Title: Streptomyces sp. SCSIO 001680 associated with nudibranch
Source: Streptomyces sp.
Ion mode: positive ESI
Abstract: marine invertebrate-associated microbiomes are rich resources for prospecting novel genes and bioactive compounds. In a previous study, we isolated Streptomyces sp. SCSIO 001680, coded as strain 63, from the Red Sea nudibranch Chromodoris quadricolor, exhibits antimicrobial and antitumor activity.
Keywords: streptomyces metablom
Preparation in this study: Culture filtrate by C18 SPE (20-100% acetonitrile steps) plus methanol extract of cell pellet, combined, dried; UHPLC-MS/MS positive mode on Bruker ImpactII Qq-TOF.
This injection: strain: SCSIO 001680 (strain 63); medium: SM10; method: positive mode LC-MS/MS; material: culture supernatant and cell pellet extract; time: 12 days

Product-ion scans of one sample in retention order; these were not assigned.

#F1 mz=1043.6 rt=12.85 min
       m/e  rel. int.
     743.4       0.03
     889.5       0.43
     951.5       0.38
     981.6       0.70
     999.6       0.12
    1043.6       1.00

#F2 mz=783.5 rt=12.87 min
       m/e  rel. int.
      71.1       0.10
      99.1       0.19
     109.1       0.32
     111.2       0.11
     123.1       0.32
     125.2       0.18
     133.2       0.13
     135.1       0.15
     137.1       0.76
     139.1       0.29
     149.2       0.27
     151.1       0.20
     153.1       0.19
     155.1       0.10
     161.2       0.10
     175.2       0.09
     179.2       0.30
     183.1       0.11
     191.2       0.09
     193.2       0.14
     245.2       0.13
     247.2       0.13
     263.2       1.00
     319.2       0.09
     331.2       0.32
     333.2       0.11
     363.2       0.14
     375.2       0.13
     407.2       0.19
     593.3       0.14
     625.4       0.16
     657.4       0.13
     669.4       0.08
     689.4       0.11
     721.5       0.22
     783.4       0.27

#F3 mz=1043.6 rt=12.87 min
       m/e  rel. int.
     743.4       0.03
     761.4       0.03
     889.5       0.37
     951.5       0.38
     981.6       0.63
     999.6       0.12
    1043.6       1.00

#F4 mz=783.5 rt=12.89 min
       m/e  rel. int.
      71.1       0.14
      95.1       0.08
      99.1       0.17
     109.1       0.33
     113.1       0.13
     123.1       0.33
     125.2       0.21
     135.1       0.15
     137.1       0.76
     139.1       0.25
     145.2       0.09
     149.2       0.21
     151.1       0.20
     153.1       0.21
     155.1       0.08
     161.2       0.09
     175.2       0.09
     179.2       0.30
     183.1       0.11
     191.2       0.11
     193.2       0.13
     203.2       0.09
     225.1       0.08
     245.2       0.13
     263.2       1.00
     331.2       0.33
     333.2       0.08
     363.2       0.15
     375.2       0.10
     407.2       0.18
     593.3       0.10
     625.4       0.14
     657.4       0.12
     689.4       0.11
     721.4       0.20
     783.4       0.23

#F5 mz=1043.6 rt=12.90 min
       m/e  rel. int.
     743.4       0.03
     761.4       0.02
     889.5       0.39
     907.5       0.05
     951.5       0.34
     981.6       0.67
     999.6       0.13
    1043.6       1.00

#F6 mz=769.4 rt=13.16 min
       m/e  rel. int.
      71.1       0.09
      93.2       0.06
      99.1       0.10
     109.1       0.29
     121.2       0.06
     123.2       0.15
     125.2       0.17
     135.1       0.10
     137.1       0.56
     139.1       0.19
     147.2       0.06
     149.2       0.17
     153.1       0.16
     159.2       0.10
     165.1       0.12
     175.2       0.05
     183.1       0.13
     219.2       0.09
     225.1       0.10
     245.2       0.13
     263.2       1.00
     317.2       0.16
     349.2       0.12
     393.2       0.12
     407.3       0.10
     579.3       0.15
     643.4       0.17
     675.4       0.12
     705.4       0.10
     769.4       0.07

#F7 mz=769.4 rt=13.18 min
       m/e  rel. int.
      71.1       0.09
      99.1       0.10
     109.1       0.29
     111.2       0.07
     121.2       0.06
     123.1       0.15
     125.2       0.19
     135.1       0.15
     137.1       0.53
     139.1       0.19
     143.1       0.06
     147.2       0.07
     151.1       0.14
     153.1       0.18
     159.2       0.09
     165.1       0.15
     177.1       0.07
     183.1       0.12
     191.2       0.08
     203.2       0.08
     219.2       0.10
     225.1       0.07
     245.2       0.12
     263.2       1.00
     295.2       0.08
     317.2       0.17
     349.2       0.09
     393.2       0.11
     407.3       0.13
     579.3       0.13
     643.4       0.21
     675.4       0.14
     705.4       0.08
     707.4       0.08
     737.4       0.10
     769.4       0.11

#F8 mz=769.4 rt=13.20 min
       m/e  rel. int.
      71.1       0.06
      93.2       0.05
      99.1       0.08
     109.1       0.29
     111.2       0.06
     125.2       0.19
     135.1       0.11
     137.1       0.45
     139.1       0.25
     149.2       0.15
     153.1       0.22
     159.2       0.07
     165.1       0.16
     177.1       0.05
     179.2       0.09
     183.1       0.11
     191.2       0.08
     195.2       0.05
     203.2       0.07
     219.2       0.09
     225.1       0.06
     263.2       1.00
     317.2       0.12
     393.2       0.10
     407.3       0.08
     579.3       0.11
     643.4       0.16
     675.4       0.09
     687.4       0.08
     769.4       0.10

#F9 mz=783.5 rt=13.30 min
       m/e  rel. int.
      71.1       0.05
      99.1       0.10
     109.2       0.28
     113.1       0.08
     123.1       0.27
     135.1       0.10
     137.1       0.56
     139.1       0.25
     149.2       0.20
     153.1       0.17
     163.1       0.06
     175.2       0.09
     179.2       0.29
     189.1       0.08
     193.2       0.08
     207.1       0.08
     219.2       0.07
     245.2       0.09
     263.2       1.00
     331.2       0.28
     333.2       0.08
     363.2       0.12
     407.2       0.17
     625.4       0.17
     657.4       0.20
     721.5       0.26
     783.4       0.28

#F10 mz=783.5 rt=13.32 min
       m/e  rel. int.
      71.1       0.09
      93.2       0.04
      99.1       0.15
     109.2       0.24
     113.1       0.12
     119.2       0.06
     123.1       0.26
     125.2       0.16
     135.1       0.09
     137.1       0.65
     139.1       0.20
     145.2       0.07
     149.2       0.22
     153.1       0.17
     161.1       0.09
     167.2       0.07
     179.2       0.26
     191.2       0.09
     193.2       0.10
     207.1       0.06
     219.2       0.06
     245.2       0.11
     263.2       1.00
     331.2       0.30
     333.2       0.09
     363.2       0.17
     375.2       0.09
     407.2       0.18
     593.3       0.13
     625.4       0.16
     657.4       0.16
     669.4       0.07
     689.4       0.13
     721.4       0.24
     751.4       0.08
     783.4       0.26

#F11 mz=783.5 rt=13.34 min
       m/e  rel. int.
      71.1       0.09
      93.2       0.07
      99.1       0.18
     109.1       0.28
     111.2       0.11
     123.1       0.31
     125.2       0.17
     135.1       0.11
     137.1       0.77
     139.1       0.27
     145.2       0.07
     149.2       0.25
     153.1       0.20
     161.1       0.09
     163.1       0.07
     175.2       0.11
     179.2       0.30
     183.1       0.11
     191.2       0.09
     193.2       0.12
     203.2       0.08
     219.2       0.06
     225.1       0.06
     247.2       0.12
     263.2       1.00
     331.2       0.29
     333.2       0.10
     363.2       0.13
     407.2       0.19
     593.3       0.10
     625.4       0.14
     657.4       0.15
     689.4       0.16
     721.4       0.21
     751.4       0.08
     783.4       0.26

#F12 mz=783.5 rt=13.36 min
       m/e  rel. int.
      71.1       0.11
      93.2       0.08
      99.1       0.19
     109.1       0.32
     111.2       0.13
     123.1       0.30
     125.2       0.21
     135.1       0.15
     137.1       0.75
     139.1       0.26
     149.2       0.24
     153.1       0.22
     155.1       0.11
     159.2       0.08
     167.2       0.08
     175.2       0.11
     179.2       0.31
     183.1       0.10
     191.2       0.13
     193.2       0.14
     207.1       0.09
     219.2       0.11
     245.2       0.13
     263.2       1.00
     331.2       0.38
     333.2       0.08
     363.2       0.15
     375.2       0.09
     407.2       0.19
     593.3       0.14
     625.4       0.16
     657.4       0.13
     669.4       0.08
     689.4       0.14
     721.5       0.23
     783.4       0.25

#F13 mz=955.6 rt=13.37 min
       m/e  rel. int.
     263.2       0.02
     893.5       0.42
     911.5       0.06
     923.5       0.15
     937.5       0.05
     955.6       1.00

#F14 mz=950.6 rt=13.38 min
       m/e  rel. int.
      71.1       0.06
      97.1       0.06
     109.2       0.08
     123.1       0.08
     129.2       0.16
     153.1       0.03
     167.2       0.04
     175.2       0.03
     179.2       0.15
     203.2       0.03
     221.2       0.04
     245.2       0.08
     263.2       1.00
     305.2       0.03
     317.2       0.18
     329.2       0.11
     361.2       0.15
     375.2       0.07
     407.3       0.04
     888.6       0.18
     893.5       0.19
     950.6       0.77

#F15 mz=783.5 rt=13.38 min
       m/e  rel. int.
      71.1       0.13
      95.1       0.09
      99.1       0.19
     109.1       0.33
     113.1       0.11
     123.1       0.26
     125.2       0.17
     135.1       0.13
     137.1       0.74
     139.1       0.31
     145.2       0.08
     149.2       0.26
     151.1       0.23
     153.1       0.19
     161.1       0.08
     163.2       0.09
     167.2       0.08
     177.1       0.10
     179.2       0.34
     183.1       0.08
     191.2       0.10
     193.2       0.12
     207.1       0.08
     245.2       0.12
     263.2       1.00
     331.2       0.32
     333.2       0.11
     363.2       0.13
     375.2       0.10
     407.2       0.18
     593.3       0.13
     625.4       0.17
     657.4       0.14
     689.4       0.11
     721.4       0.24
     783.4       0.25

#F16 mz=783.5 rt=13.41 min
       m/e  rel. int.
      71.1       0.10
      99.1       0.19
     109.1       0.32
     113.1       0.10
     123.1       0.30
     125.2       0.21
     135.1       0.15
     137.1       0.80
     139.1       0.28
     141.2       0.07
     149.2       0.26
     151.1       0.17
     153.1       0.24
     161.2       0.11
     163.2       0.08
     175.2       0.08
     179.2       0.31
     183.1       0.10
     191.2       0.10
     193.2       0.13
     203.2       0.07
     219.2       0.07
     225.1       0.07
     245.2       0.13
     263.2       1.00
     331.2       0.36
     333.2       0.10
     363.2       0.17
     375.2       0.11
     407.2       0.19
     593.3       0.12
     625.4       0.16
     657.4       0.14
     689.4       0.15
     721.4       0.26
     783.4       0.27

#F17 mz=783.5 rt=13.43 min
       m/e  rel. int.
      71.1       0.09
      99.1       0.12
     109.2       0.24
     111.2       0.09
     123.1       0.26
     125.2       0.14
     135.1       0.12
     137.1       0.64
     139.1       0.19
     141.2       0.07
     149.2       0.20
     151.1       0.15
     153.1       0.16
     161.2       0.07
     175.2       0.07
     179.2       0.22
     183.1       0.08
     191.2       0.10
     193.2       0.09
     203.2       0.08
     219.2       0.07
     245.2       0.13
     263.2       1.00
     331.2       0.30
     333.2       0.09
     363.2       0.18
     375.2       0.11
     407.2       0.19
     593.3       0.12
     625.4       0.14
     657.4       0.16
     669.4       0.08
     689.4       0.12
     721.4       0.25
     751.4       0.08
     783.4       0.28

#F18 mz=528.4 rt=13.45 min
       m/e  rel. int.
     119.2       0.04
     156.1       0.16
     172.1       0.18
     182.1       0.06
     194.1       0.05
     196.2       0.14
     208.2       0.05
     212.1       0.42
     226.2       0.12
     528.3       1.00

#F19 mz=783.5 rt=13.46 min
       m/e  rel. int.
      71.1       0.09
      99.1       0.17
     107.2       0.12
     109.1       0.22
     111.2       0.10
     123.1       0.25
     125.2       0.16
     133.2       0.09
     135.1       0.12
     137.1       0.68
     139.1       0.24
     149.2       0.19
     151.1       0.17
     153.1       0.18
     155.1       0.07
     179.2       0.26
     183.1       0.09
     191.2       0.10
     193.2       0.10
     225.1       0.08
     245.2       0.11
     247.2       0.10
     263.2       1.00
     319.2       0.09
     331.2       0.33
     333.2       0.10
     363.2       0.15
     375.2       0.10
     407.2       0.20
     593.3       0.13
     625.4       0.17
     657.4       0.17
     689.4       0.12
     721.4       0.24
     751.4       0.08
     783.5       0.29

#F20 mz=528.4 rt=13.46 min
       m/e  rel. int.
      81.2       0.02
      93.2       0.04
     105.1       0.03
     119.2       0.02
     133.2       0.03
     144.1       0.02
     156.1       0.19
     172.1       0.17
     174.1       0.08
     182.1       0.09
     194.1       0.07
     196.2       0.13
     198.1       0.04
     208.2       0.05
     210.2       0.14
     212.1       0.50
     224.1       0.03
     226.2       0.15
     240.2       0.02
     322.2       0.04
     510.3       0.08
     528.3       1.00

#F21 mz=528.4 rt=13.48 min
       m/e  rel. int.
      91.1       0.03
     105.1       0.05
     119.2       0.04
     131.2       0.03
     133.2       0.03
     145.2       0.03
     156.1       0.21
     168.1       0.04
     170.1       0.03
     172.1       0.17
     174.1       0.08
     182.1       0.08
     186.1       0.03
     194.1       0.08
     196.2       0.18
     197.2       0.04
     209.2       0.05
     210.2       0.14
     212.1       0.44
     226.2       0.13
     236.2       0.02
     240.2       0.03
     262.2       0.02
     322.2       0.05
     334.2       0.02
     342.2       0.02
     346.2       0.01
     360.2       0.02
     492.3       0.04
     510.3       0.11
     528.3       1.00

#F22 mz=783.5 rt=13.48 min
       m/e  rel. int.
      71.1       0.07
      99.1       0.19
     109.2       0.25
     113.1       0.08
     123.1       0.27
     125.2       0.15
     135.1       0.12
     137.1       0.68
     139.1       0.23
     149.2       0.22
     153.1       0.19
     161.2       0.10
     167.2       0.07
     175.2       0.08
     179.2       0.24
     183.1       0.08
     191.2       0.08
     193.2       0.10
     245.2       0.10
     247.2       0.10
     263.2       1.00
     319.2       0.10
     331.2       0.35
     333.2       0.09
     363.2       0.16
     375.2       0.11
     395.3       0.07
     407.2       0.24
     593.3       0.12
     625.4       0.18
     657.4       0.16
     669.4       0.08
     689.4       0.13
     721.4       0.27
     751.4       0.07
     783.4       0.32

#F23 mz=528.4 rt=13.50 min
       m/e  rel. int.
      81.2       0.02
      91.1       0.03
      93.2       0.03
     105.1       0.04
     107.2       0.03
     119.2       0.03
     131.2       0.03
     133.2       0.04
     143.1       0.03
     145.2       0.03
     156.1       0.18
     158.2       0.05
     168.1       0.03
     170.1       0.02
     172.1       0.13
     173.1       0.07
     174.1       0.07
     180.1       0.03
     182.1       0.06
     185.2       0.03
     194.1       0.06
     196.2       0.17
     197.2       0.03
     208.2       0.04
     209.2       0.04
     210.2       0.13
     212.1       0.31
     224.2       0.03
     226.2       0.10
     322.2       0.08
     334.2       0.02
     358.2       0.02
     376.2       0.02
     492.3       0.06
     510.3       0.17
     528.4       1.00

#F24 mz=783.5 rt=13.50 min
       m/e  rel. int.
      99.1       0.14
     109.1       0.25
     111.2       0.08
     123.2       0.27
     125.2       0.13
     135.1       0.10
     137.1       0.65
     139.1       0.26
     149.2       0.21
     151.1       0.16
     153.1       0.18
     155.1       0.08
     159.2       0.08
     177.1       0.08
     179.2       0.30
     183.1       0.10
     191.2       0.09
     193.2       0.10
     219.2       0.08
     245.2       0.11
     247.2       0.08
     263.2       1.00
     319.2       0.08
     331.2       0.39
     333.2       0.09
     363.2       0.17
     375.2       0.10
     407.2       0.21
     593.4       0.13
     625.4       0.17
     657.4       0.15
     669.4       0.08
     689.4       0.11
     721.5       0.26
     751.4       0.08
     783.5       0.28

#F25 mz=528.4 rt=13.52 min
       m/e  rel. int.
      91.1       0.02
      93.2       0.02
     105.1       0.04
     107.2       0.02
     119.2       0.03
     131.2       0.02
     133.2       0.03
     143.1       0.02
     145.2       0.02
     156.1       0.14
     157.1       0.10
     158.2       0.04
     168.1       0.03
     172.1       0.10
     173.1       0.06
     174.1       0.06
     180.1       0.02
     182.1       0.05
     183.2       0.03
     185.2       0.02
     194.1       0.05
     196.2       0.15
     197.2       0.02
     208.2       0.04
     209.2       0.04
     210.2       0.11
     212.1       0.26
     213.1       0.04
     224.2       0.02
     226.2       0.08
     322.2       0.08
     376.2       0.03
     492.3       0.07
     510.3       0.21
     511.3       0.08
     528.4       1.00

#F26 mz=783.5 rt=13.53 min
       m/e  rel. int.
      71.1       0.08
      99.1       0.16
     109.1       0.25
     111.2       0.09
     123.2       0.27
     125.2       0.15
     133.2       0.09
     135.1       0.12
     137.1       0.69
     139.1       0.24
     149.2       0.19
     151.1       0.16
     153.1       0.18
     155.1       0.08
     175.2       0.08
     179.2       0.32
     183.1       0.10
     191.2       0.10
     193.2       0.10
     245.2       0.11
     247.2       0.09
     263.2       1.00
     319.2       0.11
     331.2       0.40
     333.2       0.10
     363.2       0.18
     375.2       0.11
     395.3       0.08
     407.2       0.24
     593.4       0.14
     625.4       0.18
     657.4       0.17
     669.4       0.10
     689.4       0.13
     721.5       0.25
     783.5       0.29

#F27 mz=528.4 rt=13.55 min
       m/e  rel. int.
      81.2       0.02
      91.1       0.02
      93.2       0.02
     105.1       0.04
     107.2       0.02
     119.2       0.03
     131.2       0.02
     133.2       0.03
     145.2       0.03
     156.1       0.14
     157.1       0.10
     158.2       0.04
     168.1       0.03
     170.1       0.02
     172.1       0.10
     173.1       0.06
     174.1       0.06
     180.1       0.02
     182.1       0.05
     185.2       0.02
     194.1       0.05
     196.2       0.14
     197.2       0.02
     198.1       0.02
     208.2       0.04
     209.2       0.04
     210.2       0.11
     212.1       0.25
     213.1       0.03
     224.2       0.02
     226.2       0.08
     322.2       0.07
     376.2       0.03
     492.3       0.07
     510.3       0.19
     528.3       1.00

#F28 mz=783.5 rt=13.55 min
       m/e  rel. int.
      71.1       0.11
      99.1       0.15
     109.1       0.24
     111.2       0.09
     123.1       0.28
     125.2       0.15
     133.2       0.08
     135.1       0.09
     137.1       0.65
     139.1       0.22
     147.2       0.08
     149.2       0.21
     151.1       0.15
     153.1       0.18
     155.1       0.08
     175.2       0.07
     179.2       0.29
     183.1       0.09
     191.2       0.10
     193.2       0.10
     245.2       0.11
     247.2       0.09
     263.2       1.00
     319.2       0.10
     331.2       0.35
     333.2       0.10
     363.2       0.17
     375.2       0.11
     407.2       0.21
     593.3       0.14
     625.4       0.16
     657.4       0.14
     669.4       0.08
     689.4       0.13
     721.4       0.25
     783.4       0.26

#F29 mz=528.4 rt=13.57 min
       m/e  rel. int.
      81.2       0.02
      93.2       0.03
      95.2       0.02
     105.1       0.05
     107.2       0.03
     109.2       0.02
     119.2       0.04
     131.2       0.04
     133.2       0.03
     143.1       0.03
     145.2       0.03
     156.1       0.19
     158.2       0.06
     168.1       0.04
     172.1       0.14
     173.1       0.08
     174.1       0.08
     180.1       0.03
     182.1       0.07
     185.2       0.02
     194.1       0.07
     196.2       0.19
     197.2       0.03
     208.2       0.05
     209.2       0.05
     210.2       0.15
     212.1       0.34
     224.2       0.03
     226.2       0.10
     322.2       0.08
     334.2       0.02
     358.2       0.02
     376.2       0.03
     492.3       0.07
     510.3       0.18
     528.3       1.00

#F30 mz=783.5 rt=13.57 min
       m/e  rel. int.
      71.1       0.08
      99.1       0.17
     107.2       0.10
     109.1       0.23
     113.1       0.09
     123.1       0.23
     125.2       0.15
     133.2       0.08
     135.1       0.11
     137.1       0.62
     139.1       0.23
     149.2       0.20
     151.1       0.15
     153.1       0.19
     155.1       0.08
     161.2       0.08
     175.2       0.09
     179.2       0.28
     183.1       0.09
     191.2       0.10
     193.2       0.11
     245.2       0.11
     247.2       0.09
     263.2       1.00
     319.2       0.10
     331.2       0.37
     333.2       0.10
     363.2       0.17
     375.2       0.10
     407.2       0.24
     593.3       0.15
     625.4       0.16
     657.4       0.15
     689.4       0.14
     721.4       0.27
     783.4       0.27
